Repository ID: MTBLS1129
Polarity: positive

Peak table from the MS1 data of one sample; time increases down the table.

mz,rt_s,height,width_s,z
407.239,312,7.3e3,3,1
375.214,312,5.6e3,4,1
229.139,312,3.5e3,3,-
228.267,312,5.5e3,3,-
257.975,313,3.4e3,21,-
282.907,314,3.9e3,2,-
176.554,314,3.4e3,11,-
176.554,315,3.3e3,10,-
186.185,316,1.1e4,3,1
282.903,316,3.9e3,3,-
225.911,316,3.8e3,43,-
238.219,317,5.9e3,3,-
125.087,318,3.2e3,9,-
407.241,318,4.9e3,7,-
280.263,319,2.2e4,3,1
298.272,319,3.3e3,3,-
132.081,319,6.5e3,3,-
369.308,320,4.3e3,2,1
209.190,320,3.9e3,5,-
256.954,320,3.7e3,7,-
272.936,321,8.0e3,5,-
301.132,321,5.4e3,2,-
282.903,321,3.7e3,3,-
219.899,321,3.6e3,14,-
168.029,321,6.5e3,3,-
239.161,321,4.4e3,3,-
627.532,322,4.8e3,52,-
126.993,322,5.4e3,8,-
229.139,322,3.6e3,3,-
272.933,322,8.3e3,3,-
236.999,322,5.0e3,3,-
217.104,322,3.4e3,9,-
219.899,323,3.6e3,4,-
255.157,323,1.9e4,3,-
218.151,323,5.3e3,4,-
272.936,324,8.5e3,2,-
301.073,324,3.7e3,5,-
169.045,324,3.2e3,80,-
199.188,324,6.5e3,123,-
437.193,325,2.1e4,4,1
272.933,325,8.1e3,2,-
415.211,325,8.0e3,3,1
453.167,325,6.4e3,5,-
176.555,325,3.4e3,88,-
514.317,325,3.2e3,3,1
237.002,325,5.0e3,10,-
282.903,325,4.1e3,5,-
256.954,325,3.4e3,4,-
429.368,326,2.4e4,3,1
126.990,326,5.2e3,4,-
346.198,327,2.0e4,3,1
290.945,327,3.2e3,76,-
238.112,327,1.9e4,3,-
459.465,327,1.6e4,2,-
159.077,327,5.5e3,3,-
325.140,327,4.8e3,3,-
482.318,327,3.3e3,3,-
521.218,327,3.2e3,3,1
307.129,327,4.7e3,3,-
790.554,328,3.2e3,25,-
301.132,328,5.7e3,2,-
369.351,328,3.3e3,8,-
168.025,328,5.1e3,40,-
277.216,329,6.4e3,3,-
295.227,329,5.6e3,4,1
351.182,329,3.3e3,3,-
337.234,329,7.3e3,5,-
293.208,329,6.6e3,5,-
210.184,330,3.8e3,3,-
341.067,330,3.3e3,3,-
188.918,331,1.2e4,1,-
318.876,331,1.2e4,2,-
316.055,331,1.2e4,2,-
177.104,331,8.3e3,2,-
88.957,331,7.5e3,2,-
273.953,331,5.6e3,10,-
100.111,331,5.5e3,1,-
192.938,331,4.7e3,2,-
77.038,331,4.7e3,2,-
539.208,331,1.3e4,3,1
256.954,331,3.5e3,5,-
255.942,331,1.1e4,4,-
391.244,331,6.9e3,5,1
531.267,332,6.3e3,3,1
125.089,332,3.4e3,3,-
318.298,332,7.6e3,3,-
229.142,332,3.7e3,4,-
256.168,333,1.1e4,3,-
459.378,333,8.2e3,3,-
603.532,333,3.8e3,69,-
217.104,333,3.3e3,7,-
282.903,333,3.9e3,2,-
215.093,334,5.6e3,134,-
282.907,334,3.5e3,4,-
335.218,335,1.2e4,3,-
277.212,335,4.0e3,3,-
295.226,335,3.6e3,3,-
229.139,335,3.6e3,2,-
455.383,335,9.7e3,3,1
219.899,335,3.3e3,15,-
